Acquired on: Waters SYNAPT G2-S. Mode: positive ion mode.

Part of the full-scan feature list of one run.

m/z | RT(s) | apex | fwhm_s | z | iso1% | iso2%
435.367 | 602 | 4.1e2 | 16 | - | - | -
814.598 | 602 | 4.0e2 | 12 | - | - | -
719.529 | 603 | 5.5e2 | 9 | - | - | -
829.665 | 603 | 5.1e2 | 16 | - | - | -
566.389 | 603 | 4.7e2 | 24 | - | - | -
793.599 | 603 | 4.6e2 | 9 | - | - | -
857.699 | 603 | 4.5e2 | 28 | 1 | 72 | -
441.300 | 603 | 4.1e2 | 6 | - | - | -
829.726 | 603 | 4.0e2 | 13 | - | - | -
355.288 | 603 | 3.7e2 | 9 | - | - | -
705.507 | 604 | 6.3e2 | 32 | 1 | 65 | -
313.184 | 604 | 3.7e2 | 9 | - | - | -
496.420 | 605 | 6.0e2 | 7 | - | - | -
361.367 | 605 | 5.1e2 | 11 | - | - | -
610.487 | 605 | 4.9e2 | 4 | - | - | -
540.447 | 606 | 9.0e2 | 7 | 1 | 51 | -
584.472 | 606 | 8.7e2 | 11 | - | - | -
311.294 | 606 | 8.3e2 | 7 | - | - | -
621.370 | 606 | 8.3e2 | 10 | - | - | -
605.399 | 606 | 7.2e2 | 5 | - | - | -
585.474 | 606 | 6.0e2 | 5 | - | - | -
628.500 | 607 | 6.7e2 | 12 | - | - | -
469.328 | 607 | 4.4e2 | 18 | - | - | -
354.285 | 608 | 4.1e2 | 31 | - | - | -
427.282 | 608 | 3.8e2 | 13 | - | - | -
845.704 | 609 | 4.6e2 | 15 | - | - | -
309.279 | 610 | 6.7e2 | 10 | - | - | -
361.365 | 610 | 6.1e2 | 72 | - | - | -
836.771 | 610 | 4.7e2 | 10 | - | - | -
870.651 | 610 | 4.7e2 | 46 | - | - | -
512.415 | 610 | 4.2e2 | 58 | - | - | -
869.702 | 610 | 4.2e2 | 27 | - | - | -
338.342 | 611 | 2.8e3 | 4 | - | - | -
466.534 | 611 | 1.1e3 | 4 | 1 | 39 | -
540.441 | 611 | 5.7e2 | 6 | - | - | -
577.445 | 612 | 2.2e3 | 7 | 2 | 49 | -
825.770 | 612 | 4.7e2 | 45 | - | - | -
843.696 | 612 | 4.3e2 | 9 | - | - | -
568.934 | 612 | 3.9e2 | 7 | 2 | 82 | -
350.256 | 612 | 3.7e2 | 18 | - | - | -
357.211 | 613 | 7.1e2 | 35 | - | - | -
506.317 | 613 | 5.9e2 | 26 | - | - | -
473.398 | 615 | 2.9e3 | 6 | 1 | 37 | -
511.354 | 615 | 2.2e3 | 6 | 1 | 35 | -
726.531 | 615 | 6.7e2 | 13 | - | - | -
490.425 | 615 | 5.8e2 | 8 | - | - | -
841.671 | 615 | 5.0e2 | 6 | - | - | -
811.752 | 615 | 4.7e2 | 12 | - | - | -
782.722 | 615 | 4.5e2 | 7 | - | - | -
489.285 | 615 | 4.1e2 | 11 | - | - | -
841.727 | 615 | 3.7e2 | 6 | - | - | -
870.739 | 616 | 3.6e2 | 19 | - | - | -
703.504 | 617 | 1.6e3 | 4 | 2 | 74 | -
301.075 | 617 | 5.6e2 | 35 | - | - | -
897.727 | 617 | 4.9e2 | 10 | - | - | -
817.656 | 617 | 4.8e2 | 14 | - | - | -
681.494 | 618 | 2.0e3 | 3 | - | - | -
511.356 | 618 | 6.5e2 | 3 | - | - | -
759.220 | 618 | 5.9e2 | 9 | - | - | -
860.714 | 618 | 3.7e2 | 6 | - | - | -
831.672 | 619 | 5.0e2 | 11 | - | - | -
760.225 | 619 | 4.9e2 | 13 | 1 | 56 | -
846.695 | 619 | 4.1e2 | 6 | - | - | -
768.706 | 619 | 3.9e2 | 14 | - | - | -
792.667 | 619 | 3.7e2 | 24 | - | - | -
836.763 | 619 | 3.6e2 | 6 | - | - | -
659.480 | 620 | 2.3e3 | 4 | 2 | 84 | -
612.555 | 620 | 1.1e3 | 4 | 1 | 52 | -
583.402 | 620 | 4.3e2 | 45 | - | - | -
443.304 | 620 | 4.0e2 | 17 | - | - | -
902.814 | 620 | 3.7e2 | 53 | - | - | -
637.466 | 621 | 3.0e3 | 4 | 2 | 67 | -
420.345 | 621 | 1.4e3 | 4 | 1 | 41 | -
436.320 | 621 | 9.2e2 | 4 | - | - | -
459.277 | 621 | 5.5e2 | 9 | - | - | -
615.453 | 622 | 3.5e3 | 4 | 2 | 65 | -
523.337 | 622 | 4.9e2 | 5 | - | - | -
593.441 | 623 | 4.2e3 | 4 | 2 | 52 | -
796.736 | 623 | 5.7e2 | 24 | - | - | -
439.193 | 623 | 4.2e2 | 39 | - | - | -
642.519 | 623 | 4.0e2 | 9 | - | - | -
571.427 | 624 | 2.9e3 | 4 | 2 | 77 | -
684.201 | 624 | 2.3e3 | 12 | 1 | 62 | 49
859.604 | 624 | 1.0e3 | 12 | 1 | 67 | 25
759.224 | 624 | 8.4e2 | 14 | - | - | -
817.668 | 624 | 6.6e2 | 62 | - | - | -
732.501 | 624 | 4.7e2 | 9 | - | - | -
815.662 | 624 | 4.2e2 | 15 | - | - | -
549.414 | 625 | 2.9e3 | 5 | 1 | 35 | -
323.058 | 625 | 1.0e3 | 74 | - | - | -
760.217 | 625 | 5.4e2 | 12 | - | - | -
717.506 | 625 | 3.7e2 | 16 | - | - | -
1046.756 | 626 | 5.7e2 | 9 | 1 | 36 | -
689.486 | 626 | 5.6e2 | 11 | - | - | -
527.402 | 627 | 2.2e3 | 4 | 2 | 57 | -
606.466 | 627 | 2.2e3 | 9 | 2 | 79 | -
758.221 | 627 | 1.1e3 | 23 | - | - | -
518.890 | 627 | 1.0e3 | 4 | - | - | -
686.197 | 627 | 7.9e2 | 11 | 1 | 61 | -
770.564 | 627 | 4.9e2 | 15 | - | - | -
607.467 | 627 | 4.8e2 | 9 | - | - | -
831.571 | 627 | 3.6e2 | 12 | - | - | -
505.388 | 628 | 1.5e3 | 4 | - | - | -
818.667 | 628 | 4.5e2 | 9 | - | - | -
457.271 | 629 | 6.1e3 | 18 | 1 | 29 | 15
1002.729 | 629 | 8.6e2 | 10 | 1 | 61 | 33
419.315 | 629 | 7.1e2 | 9 | - | - | -
483.374 | 629 | 6.8e2 | 4 | - | - | -
327.251 | 629 | 4.4e2 | 8 | - | - | -
850.790 | 629 | 3.7e2 | 12 | - | - | -
958.701 | 631 | 2.3e3 | 9 | 1 | 52 | 18
904.687 | 631 | 1.5e3 | 6 | 1 | 46 | -
824.768 | 631 | 9.2e2 | 12 | - | - | -
796.731 | 631 | 6.7e2 | 5 | - | - | -
814.593 | 631 | 6.2e2 | 11 | - | - | -
871.706 | 631 | 6.0e2 | 22 | - | - | -
551.501 | 631 | 5.0e2 | 18 | - | - | -
829.668 | 631 | 4.9e2 | 10 | - | - | -
897.734 | 631 | 4.2e2 | 15 | - | - | -
719.516 | 631 | 4.1e2 | 10 | - | - | -
782.724 | 631 | 4.0e2 | 13 | - | - | -
801.637 | 631 | 3.9e2 | 15 | - | - | -
504.438 | 631 | 3.8e2 | 9 | - | - | -
820.733 | 631 | 3.8e2 | 27 | - | - | -
841.724 | 631 | 3.7e2 | 10 | - | - | -
696.648 | 632 | 1.6e3 | 10 | 1 | 53 | -
861.670 | 632 | 8.3e2 | 6 | - | - | -
908.701 | 632 | 3.7e2 | 8 | - | - | -
361.367 | 633 | 6.0e2 | 21 | - | - | -
689.481 | 633 | 5.2e2 | 8 | - | - | -
703.490 | 633 | 4.5e2 | 16 | - | - | -
720.522 | 633 | 4.4e2 | 10 | - | - | -
133.063 | 633 | 3.6e2 | 21 | - | - | -
914.676 | 634 | 3.8e3 | 9 | 1 | 42 | 20
816.640 | 634 | 1.7e3 | 4 | - | - | -
447.403 | 634 | 1.0e3 | 5 | - | - | -
489.282 | 634 | 5.8e2 | 36 | - | - | -
959.696 | 634 | 3.9e2 | 15 | - | - | -
772.613 | 635 | 1.2e3 | 4 | - | - | -
533.309 | 635 | 6.6e2 | 6 | - | - | -
429.245 | 635 | 5.4e2 | 8 | - | - | -
935.607 | 635 | 5.3e2 | 5 | - | - | -
703.545 | 635 | 4.8e2 | 37 | - | - | -
871.718 | 635 | 4.1e2 | 18 | 1 | 63 | -
481.473 | 636 | 4.3e2 | 8 | - | - | -
870.649 | 637 | 6.0e3 | 9 | 1 | 53 | 14
728.587 | 637 | 9.9e2 | 4 | 1 | 72 | -
542.565 | 637 | 7.4e2 | 5 | - | - | -
964.765 | 637 | 4.9e2 | 26 | - | - | -
434.359 | 637 | 4.7e2 | 5 | 1 | 37 | -
829.661 | 637 | 4.2e2 | 12 | - | - | -
891.578 | 638 | 7.2e2 | 7 | 1 | 53 | 33
831.682 | 638 | 6.9e2 | 19 | - | - | -
704.551 | 638 | 4.4e2 | 10 | - | - | -
640.535 | 639 | 1.1e3 | 4 | - | - | -
733.537 | 639 | 5.6e2 | 6 | 1 | 54 | 42
818.664 | 639 | 4.7e2 | 6 | - | - | -
831.578 | 639 | 4.4e2 | 14 | - | - | -
871.730 | 639 | 3.7e2 | 9 | - | - | -
826.624 | 640 | 8.6e3 | 10 | 1 | 42 | 11
402.357 | 640 | 3.7e2 | 32 | - | - | -
847.552 | 641 | 1.3e3 | 9 | 1 | 58 | -
217.105 | 641 | 3.7e2 | 47 | - | - | -
488.394 | 642 | 5.8e3 | 4 | 1 | 32 | -
473.307 | 642 | 5.2e2 | 81 | - | - | -
846.703 | 642 | 4.1e2 | 37 | 1 | 58 | -
788.562 | 642 | 3.8e2 | 11 | - | - | -
610.183 | 643 | 4.1e3 | 9 | 1 | 52 | 40
635.488 | 643 | 2.2e3 | 8 | 2 | 84 | -
732.517 | 643 | 6.3e2 | 21 | - | - | -
666.639 | 643 | 5.8e2 | 12 | 1 | 64 | -
782.597 | 644 | 9.0e3 | 8 | 1 | 39 | 12
803.524 | 644 | 1.3e3 | 8 | 1 | 44 | 23
455.313 | 644 | 8.4e2 | 14 | 1 | 42 | -
471.286 | 644 | 8.4e2 | 8 | 1 | 38 | -
447.403 | 644 | 7.6e2 | 5 | - | - | -
689.486 | 644 | 6.3e2 | 11 | - | - | -
828.620 | 644 | 6.0e2 | 7 | 1 | 56 | -
587.547 | 644 | 6.0e2 | 18 | - | - | -
733.513 | 644 | 4.8e2 | 9 | - | - | -
743.525 | 645 | 9.5e2 | 10 | 1 | 60 | -
787.552 | 645 | 6.3e2 | 9 | - | - | -
720.531 | 645 | 5.5e2 | 11 | - | - | -
588.554 | 645 | 4.9e2 | 6 | - | - | -
738.571 | 647 | 7.2e3 | 10 | 1 | 43 | -
227.201 | 647 | 2.2e3 | 35 | - | - | -
759.500 | 647 | 2.0e3 | 7 | 1 | 43 | 16
845.695 | 647 | 8.9e2 | 61 | - | - | -
822.751 | 647 | 7.6e2 | 68 | - | - | -
801.694 | 647 | 6.0e2 | 8 | - | - | -
544.456 | 647 | 6.0e2 | 7 | - | - | -
836.769 | 647 | 5.7e2 | 11 | - | - | -
876.795 | 647 | 5.3e2 | 40 | 1 | 34 | -
811.754 | 647 | 4.4e2 | 14 | - | - | -
698.590 | 647 | 3.6e2 | 35 | - | - | -
699.501 | 648 | 1.4e3 | 8 | 1 | 32 | -
716.478 | 648 | 6.8e2 | 14 | - | - | -
745.533 | 648 | 5.3e2 | 12 | 1 | 68 | -
733.526 | 648 | 4.8e2 | 10 | - | - | -
747.554 | 648 | 4.4e2 | 14 | - | - | -
870.735 | 648 | 4.3e2 | 9 | - | - | -
742.615 | 648 | 3.6e2 | 7 | - | - | -
928.691 | 649 | 6.0e2 | 3 | - | - | -
829.721 | 649 | 4.0e2 | 15 | - | - | -
733.534 | 649 | 4.0e2 | 39 | - | - | -
898.730 | 649 | 4.0e2 | 19 | - | - | -
533.307 | 650 | 5.3e2 | 8 | - | - | -
740.578 | 651 | 7.3e2 | 12 | - | - | -
870.636 | 651 | 4.9e2 | 7 | - | - | -
792.590 | 651 | 4.3e2 | 20 | - | - | -
855.739 | 651 | 3.6e2 | 30 | - | - | -
577.334 | 652 | 5.2e2 | 14 | - | - | -
539.383 | 652 | 3.9e2 | 16 | - | - | -
694.545 | 653 | 4.7e3 | 10 | 1 | 39 | 10
715.474 | 653 | 1.9e3 | 11 | - | - | -
655.476 | 653 | 1.6e3 | 8 | 1 | 34 | -
700.509 | 653 | 6.3e2 | 5 | - | - | -
843.674 | 653 | 5.6e2 | 9 | - | - | -
538.357 | 653 | 5.5e2 | 54 | - | - | -
884.662 | 654 | 1.2e3 | 7 | - | - | -
671.448 | 654 | 1.2e3 | 10 | 1 | 49 | -
703.447 | 654 | 9.2e2 | 5 | 1 | 30 | -
677.439 | 654 | 8.7e2 | 5 | 1 | 59 | -
661.464 | 654 | 6.1e2 | 7 | - | - | -
442.299 | 654 | 4.9e2 | 9 | - | - | -
228.203 | 654 | 4.4e2 | 8 | - | - | -
523.471 | 654 | 4.1e2 | 8 | - | - | -
522.473 | 655 | 6.4e2 | 5 | - | - | -
133.086 | 655 | 5.2e2 | 24 | - | - | -
717.563 | 656 | 4.6e2 | 27 | - | - | -
841.668 | 656 | 4.0e2 | 27 | - | - | -
745.543 | 656 | 3.7e2 | 21 | - | - | -
650.519 | 657 | 1.2e3 | 11 | 1 | 40 | -
611.449 | 657 | 6.4e2 | 8 | 1 | 45 | -
638.474 | 657 | 4.8e2 | 4 | - | - | -
431.346 | 657 | 4.7e2 | 6 | - | - | -
844.684 | 657 | 4.4e2 | 72 | - | - | -
335.167 | 657 | 4.2e2 | 127 | - | - | -
439.194 | 657 | 4.2e2 | 25 | - | - | -
840.640 | 658 | 1.9e3 | 4 | 1 | 44 | -
627.425 | 658 | 4.5e2 | 10 | - | - | -
494.566 | 660 | 2.3e3 | 6 | 1 | 37 | -
556.440 | 660 | 3.9e2 | 34 | - | - | -
664.507 | 661 | 2.3e3 | 9 | 2 | 71 | -
843.696 | 661 | 5.5e2 | 18 | - | - | -
859.712 | 661 | 4.7e2 | 34 | - | - | -
858.700 | 661 | 4.4e2 | 28 | - | - | -
797.616 | 663 | 1.3e3 | 8 | - | - | -
820.738 | 663 | 7.1e2 | 11 | - | - | -
845.708 | 663 | 7.0e2 | 7 | - | - | -
539.378 | 663 | 5.2e2 | 20 | - | - | -
872.718 | 663 | 4.5e2 | 15 | - | - | -
902.808 | 663 | 4.5e2 | 15 | - | - | -
898.775 | 663 | 4.3e2 | 32 | - | - | -
512.379 | 663 | 4.2e2 | 41 | - | - | -
899.772 | 663 | 4.0e2 | 15 | - | - | -
799.679 | 663 | 3.7e2 | 15 | - | - | -
469.328 | 664 | 3.8e3 | 14 | 1 | 28 | -
796.613 | 664 | 2.4e3 | 7 | 1 | 11 | -
738.565 | 664 | 6.9e2 | 13 | - | - | -
361.366 | 664 | 5.9e2 | 57 | - | - | -
505.185 | 664 | 5.1e2 | 10 | - | - | -
770.564 | 664 | 4.9e2 | 16 | - | - | -
689.532 | 664 | 4.5e2 | 12 | - | - | -
855.677 | 664 | 3.9e2 | 6 | - | - | -
638.393 | 665 | 3.7e2 | 19 | - | - | -
485.302 | 666 | 2.8e3 | 15 | 1 | 33 | 15
705.503 | 666 | 8.4e2 | 29 | - | - | -
557.406 | 667 | 4.1e2 | 47 | - | - | -
280.096 | 667 | 4.1e2 | 31 | - | - | -
379.193 | 667 | 3.9e2 | 11 | - | - | -
565.385 | 668 | 1.1e3 | 24 | - | - | -
395.167 | 668 | 4.3e2 | 14 | - | - | -
915.677 | 668 | 3.6e2 | 19 | - | - | -
752.587 | 669 | 2.3e3 | 4 | 1 | 41 | -
719.521 | 670 | 7.3e2 | 8 | - | - | -
829.668 | 670 | 6.6e2 | 26 | - | - | -
691.485 | 670 | 5.7e2 | 11 | - | - | -
509.325 | 671 | 7.8e2 | 7 | - | - | -
559.514 | 671 | 5.6e2 | 6 | 1 | 42 | -
691.493 | 671 | 4.3e2 | 39 | - | - | -
537.392 | 671 | 3.9e2 | 7 | - | - | -
621.449 | 672 | 8.3e2 | 12 | - | - | -
682.514 | 672 | 4.2e2 | 19 | - | - | -
645.465 | 672 | 3.9e2 | 25 | - | - | -
689.487 | 673 | 5.0e2 | 24 | - | - | -
891.668 | 673 | 3.7e2 | 55 | - | - | -
869.703 | 674 | 6.9e2 | 11 | - | - | -
464.349 | 674 | 6.4e2 | 4 | - | - | -
550.341 | 674 | 5.6e2 | 24 | - | - | -
361.363 | 674 | 4.6e2 | 11 | - | - | -
782.605 | 674 | 4.3e2 | 7 | - | - | -
605.474 | 674 | 4.0e2 | 22 | - | - | -
640.586 | 675 | 5.5e3 | 7 | 1 | 41 | 9
708.560 | 675 | 2.1e3 | 4 | 1 | 34 | -
448.376 | 675 | 8.5e2 | 4 | - | - | -
747.550 | 675 | 5.9e2 | 13 | - | - | -
566.392 | 675 | 4.1e2 | 15 | - | - | -
700.570 | 675 | 4.0e2 | 18 | 1 | 46 | -
820.646 | 675 | 3.8e2 | 47 | - | - | -
808.728 | 675 | 3.8e2 | 8 | - | - | -
816.653 | 675 | 3.7e2 | 41 | - | - | -
831.682 | 676 | 7.4e2 | 27 | 1 | 59 | -
580.514 | 676 | 6.1e2 | 8 | - | - | -
732.517 | 676 | 6.0e2 | 8 | - | - | -
876.804 | 676 | 5.2e2 | 11 | - | - | -
855.683 | 676 | 4.4e2 | 26 | - | - | -
532.469 | 676 | 3.9e2 | 6 | - | - | -
719.529 | 676 | 3.9e2 | 9 | - | - | -
449.359 | 677 | 7.1e2 | 5 | - | - | -
826.628 | 677 | 3.9e2 | 7 | - | - | -
706.507 | 677 | 3.7e2 | 36 | - | - | -
593.417 | 679 | 6.7e3 | 8 | 1 | 32 | 14
577.443 | 679 | 4.4e3 | 7 | 1 | 37 | 7
572.487 | 679 | 3.3e3 | 7 | 1 | 38 | -
383.315 | 679 | 1.5e3 | 7 | 1 | 32 | -
413.265 | 679 | 1.0e3 | 9 | 1 | 36 | -
732.510 | 679 | 8.3e2 | 41 | - | - | -
836.769 | 679 | 6.7e2 | 6 | - | - | -
811.758 | 679 | 6.0e2 | 13 | - | - | -
841.666 | 679 | 5.8e2 | 6 | - | - | -
823.754 | 679 | 5.3e2 | 16 | - | - | -
827.709 | 679 | 4.2e2 | 22 | - | - | -
726.527 | 679 | 4.0e2 | 6 | - | - | -
780.704 | 679 | 3.9e2 | 14 | - | - | -
734.538 | 679 | 3.8e2 | 17 | - | - | -
830.680 | 679 | 3.7e2 | 12 | - | - | -
709.508 | 679 | 3.6e2 | 9 | - | - | -
610.576 | 680 | 9.3e2 | 7 | - | - | -
680.480 | 680 | 8.1e2 | 9 | 1 | 51 | -
689.477 | 680 | 5.0e2 | 11 | - | - | -
871.704 | 680 | 4.4e2 | 6 | - | - | -
664.535 | 681 | 1.8e3 | 4 | 1 | 37 | -
495.265 | 681 | 1.1e3 | 6 | - | - | -
551.330 | 681 | 8.1e2 | 6 | 1 | 33 | -
694.526 | 681 | 6.2e2 | 12 | - | - | -
747.559 | 681 | 4.8e2 | 30 | - | - | -
703.551 | 681 | 4.5e2 | 10 | - | - | -
748.554 | 681 | 4.4e2 | 18 | - | - | -
768.704 | 681 | 4.3e2 | 14 | - | - | -
736.544 | 681 | 4.3e2 | 5 | - | - | -
351.141 | 681 | 4.1e2 | 111 | - | - | -
731.488 | 681 | 3.8e2 | 5 | - | - | -
701.408 | 682 | 9.0e3 | 9 | 1 | 41 | 16
721.506 | 682 | 8.1e2 | 9 | 1 | 62 | -
708.510 | 682 | 6.7e2 | 8 | - | - | -
857.702 | 682 | 6.0e2 | 24 | - | - | -
814.584 | 682 | 4.4e2 | 46 | - | - | -
693.530 | 683 | 1.7e3 | 14 | 2 | 76 | -
439.194 | 683 | 4.2e2 | 70 | - | - | -
727.540 | 683 | 3.6e2 | 37 | - | - | -
607.389 | 684 | 1.1e3 | 7 | 1 | 55 | -
304.299 | 684 | 8.0e2 | 91 | - | - | -
921.733 | 684 | 4.9e2 | 39 | - | - | -
577.340 | 684 | 4.5e2 | 12 | - | - | -
413.270 | 684 | 4.1e2 | 8 | - | - | -
561.360 | 684 | 3.8e2 | 15 | - | - | -
731.519 | 684 | 3.7e2 | 30 | - | - | -
626.659 | 685 | 3.7e3 | 10 | 1 | 45 | 13
469.329 | 685 | 3.0e3 | 5 | - | - | -
485.302 | 685 | 2.7e3 | 5 | - | - | -
876.802 | 685 | 5.4e2 | 6 | - | - | -
845.683 | 685 | 3.9e2 | 9 | - | - | -
843.736 | 685 | 3.7e2 | 5 | - | - | -
830.662 | 685 | 3.6e2 | 12 | - | - | -
666.602 | 686 | 7.2e2 | 14 | 1 | 52 | -
920.738 | 686 | 6.8e2 | 8 | 1 | 58 | 37
395.169 | 686 | 4.5e2 | 19 | - | - | -
811.748 | 686 | 4.0e2 | 17 | - | - | -
803.660 | 686 | 3.7e2 | 14 | - | - | -
395.207 | 687 | 5.3e2 | 20 | - | - | -
732.522 | 687 | 4.4e2 | 29 | - | - | -
733.512 | 687 | 4.1e2 | 21 | - | - | -
843.709 | 687 | 3.9e2 | 20 | - | - | -
731.577 | 688 | 4.9e2 | 6 | - | - | -
728.603 | 688 | 3.7e2 | 15 | - | - | -
849.773 | 688 | 3.6e2 | 63 | - | - | -
620.507 | 689 | 9.5e2 | 4 | - | - | -
817.666 | 689 | 8.2e2 | 17 | - | - | -
825.770 | 689 | 6.3e2 | 18 | - | - | -
499.316 | 689 | 4.6e2 | 13 | - | - | -
719.516 | 690 | 4.1e2 | 16 | - | - | -
895.711 | 690 | 4.0e2 | 29 | - | - | -
871.698 | 690 | 3.6e2 | 21 | - | - | -
199.181 | 692 | 3.8e2 | 60 | - | - | -
952.723 | 692 | 3.7e2 | 31 | - | - | -
689.477 | 693 | 4.8e2 | 12 | - | - | -
692.619 | 693 | 4.4e2 | 10 | - | - | -
508.580 | 693 | 4.0e2 | 7 | - | - | -
600.431 | 694 | 1.1e3 | 44 | - | - | -
393.298 | 694 | 3.6e2 | 25 | - | - | -
845.696 | 695 | 8.9e2 | 32 | 1 | 29 | -
831.682 | 695 | 7.2e2 | 21 | - | - | -
829.670 | 695 | 7.1e2 | 13 | - | - | -
682.515 | 695 | 6.0e2 | 13 | - | - | -
919.705 | 695 | 5.2e2 | 8 | - | - | -
857.708 | 695 | 5.2e2 | 11 | - | - | -
874.783 | 695 | 4.9e2 | 26 | - | - | -
672.538 | 695 | 4.9e2 | 10 | - | - | -
838.782 | 695 | 4.7e2 | 32 | - | - | -
